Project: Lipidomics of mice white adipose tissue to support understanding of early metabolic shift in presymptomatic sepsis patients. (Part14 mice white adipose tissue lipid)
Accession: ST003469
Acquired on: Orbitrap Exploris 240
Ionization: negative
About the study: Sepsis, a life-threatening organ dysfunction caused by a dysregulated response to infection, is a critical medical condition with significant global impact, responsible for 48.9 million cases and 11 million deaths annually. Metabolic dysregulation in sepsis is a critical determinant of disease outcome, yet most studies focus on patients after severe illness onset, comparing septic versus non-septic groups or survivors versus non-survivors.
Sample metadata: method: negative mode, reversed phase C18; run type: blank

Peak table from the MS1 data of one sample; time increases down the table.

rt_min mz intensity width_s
6.58 247.840 2.4e4 5
6.58 628.805 2.2e4 5
6.59 622.857 3.2e4 36
6.59 304.940 2.6e4 11
6.59 227.494 2.4e4 9
6.59 262.892 2.2e4 11
6.61 202.940 3.6e4 3
6.61 443.831 3.2e4 11
6.61 635.760 3.1e4 4
6.61 839.463 3.0e4 7
6.61 634.761 3.0e4 17
6.61 281.854 2.4e4 27
6.61 212.929 2.3e4 8
6.62 598.373 4.4e4 5
6.62 281.950 3.8e4 23
6.62 609.267 3.6e4 7
6.62 506.133 3.5e4 13
6.62 608.331 3.0e4 8
6.62 541.839 2.9e4 59
6.62 566.835 2.9e4 25
6.62 603.809 2.8e4 47
6.62 452.845 2.7e4 19
6.62 201.941 2.4e4 11
6.63 491.359 4.7e4 11
6.63 551.237 4.7e4 6
6.63 598.242 4.2e4 7
6.63 420.068 3.2e4 90
6.63 596.244 3.0e4 4
6.63 551.800 3.0e4 36
6.63 331.979 2.4e4 6
6.63 211.949 2.3e4 6
6.63 248.887 2.3e4 11
6.63 298.156 2.3e4 10
6.64 513.169 5.4e4 9
6.64 204.940 4.4e4 11
6.64 275.906 4.0e4 35
6.64 631.818 3.4e4 25
6.64 354.913 3.2e4 23
6.64 238.874 3.0e4 7
6.64 436.816 2.3e4 7
